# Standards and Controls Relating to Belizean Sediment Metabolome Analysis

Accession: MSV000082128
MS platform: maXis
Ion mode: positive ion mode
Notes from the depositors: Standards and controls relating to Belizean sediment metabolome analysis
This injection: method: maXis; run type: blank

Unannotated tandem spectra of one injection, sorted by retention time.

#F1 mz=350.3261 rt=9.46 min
high: [89.0580 151.0959 333.2989]
mid: [113.1329 133.0814 152.1009 334.3029]
low: [85.0982 305.2765 333.2520]

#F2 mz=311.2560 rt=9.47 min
high: [311.2549]
low: [83.0827 109.0996 111.1089 194.0695 227.0894 251.2463 278.2148 282.1201 286.1720]

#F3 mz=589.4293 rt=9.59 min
high: [589.4290]
low: [89.0573 124.0794 131.0688 133.0851 177.1110 199.1280 569.4524 586.4631 587.4678]

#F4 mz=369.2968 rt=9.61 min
high: [369.2974]
low: [85.1010 104.0706 129.0974 152.9787 266.0941 272.8721 294.0648 302.9533 304.6708]

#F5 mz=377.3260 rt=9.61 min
high: [89.0585 133.0840 195.1215 377.3267]
mid: [85.0989 196.1248 315.2884]
low: [356.1102 366.1660 374.9075]

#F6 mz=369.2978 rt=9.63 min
high: [369.2957]
low: [161.0667 175.0512 185.0325 233.0586 253.9064 277.1485 327.2195 366.8181 367.2767]

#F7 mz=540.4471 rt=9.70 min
high: [523.4212 540.4478]
mid: [89.0581 133.0835 327.2008 524.4267]
low: [85.0979 177.1121 329.3019 525.4172]

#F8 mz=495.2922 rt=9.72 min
high: [493.2765 495.2915]
mid: [479.3951]
low: [89.0579 99.1168 133.0845 177.1129 283.1736 437.2090 480.3963]

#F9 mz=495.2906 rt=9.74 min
high: [493.2769 495.2930]
mid: [479.3952]
low: [89.0580 133.0846 283.1781 437.2160 480.3978]

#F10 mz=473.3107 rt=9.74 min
high: [427.2696 471.3294]
mid: [149.0946 177.0887 195.0990 223.0968 241.1067 279.1547 297.1353 399.2346]

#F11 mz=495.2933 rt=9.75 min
high: [493.2781 495.2924]
mid: [479.3940]
low: [85.1004 133.0846 283.1752 480.3943]

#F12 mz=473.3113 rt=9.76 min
high: [471.3292]
mid: [149.0940 177.0915 195.0990 223.0959 279.1553 297.1313 351.1823 399.2405 427.2697]

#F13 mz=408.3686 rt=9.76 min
high: [391.3427]
mid: [89.0593 133.0829 195.1245 392.3429]
low: [85.0995 191.0738 215.9772 348.2009 408.3708]

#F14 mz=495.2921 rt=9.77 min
high: [493.2764 495.2929]
mid: [479.3938]
low: [133.0861 283.1741 480.3987]

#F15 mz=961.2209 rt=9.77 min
high: [193.0481 385.0912 961.2175]
mid: [149.0220 194.0502 359.0762 386.0965 493.2734]
low: [341.0625 495.2983]

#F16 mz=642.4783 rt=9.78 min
high: [642.4783]
mid: [89.0573 177.1086]
low: [133.0831 257.1187 285.1112 331.1521 477.2491 571.3477 639.4030]

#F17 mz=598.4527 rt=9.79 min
high: [598.4501]
mid: [89.0574 177.1108]
low: [85.1035 183.2090 205.1052 364.6809 553.4263 581.4401 596.4472]

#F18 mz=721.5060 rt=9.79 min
high: [721.5073]
low: [89.0598 177.1118 717.5593 718.3878 718.4642 718.5295 718.5649 719.3882 719.4936]

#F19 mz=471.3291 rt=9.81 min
high: [471.3284]
mid: [351.1832]
low: [177.0910 179.0693 195.0605 249.0776 251.1301 323.1475 399.2380 425.2526]

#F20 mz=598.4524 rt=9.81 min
high: [598.4503]
mid: [89.0566 133.0827]
low: [85.0968 183.2050 221.1422 343.2902 385.0728 415.2600 595.3450]

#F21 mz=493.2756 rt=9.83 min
high: [493.2774]
low: [83.0818 87.0408 133.0848 177.1139 283.1726 399.2429 437.2167 439.2325 479.3922]

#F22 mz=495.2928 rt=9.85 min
high: [479.3948 493.2745 495.2913]
mid: [89.0571 133.0839 177.1097]
low: [283.1718 284.1779 465.3734 480.4062]

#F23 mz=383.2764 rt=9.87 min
high: [383.2763]
low: [138.9155 147.0622 157.0345 161.1337 177.0903 224.0796 271.0155 366.3260 377.2114]

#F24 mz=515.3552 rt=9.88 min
high: [515.3568]
low: [133.0853 177.1107 181.0844 255.2332 256.2399 307.2610 453.2487 512.3097 513.3807]

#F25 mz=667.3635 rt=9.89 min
high: [665.3541 667.3645]
mid: [665.4441]
low: [266.1553 309.1934 443.2479 631.2057 663.4269 663.4720 664.4717]

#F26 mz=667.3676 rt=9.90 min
high: [665.3537 667.3668]
mid: [384.1913]
low: [304.2603 385.2017 611.3066 664.4716 665.4608]

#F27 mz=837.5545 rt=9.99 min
high: [837.5544]
low: [103.0757 175.0723 255.2313 256.2388 609.3429 833.4788 833.5994 834.6057 835.6022]

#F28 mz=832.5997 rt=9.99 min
high: [255.2310 832.6041]
mid: [256.2381]
low: [89.0571 103.0735 147.1026 257.2385 467.3165 771.4076]

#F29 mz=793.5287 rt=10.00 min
high: [793.5276]
low: [103.0745 255.2319 256.2345 565.3156 566.3148 789.5814 790.5756 791.5699]

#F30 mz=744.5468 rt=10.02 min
high: [255.2315 744.5467]
mid: [256.2339]
low: [103.0737 147.1015]
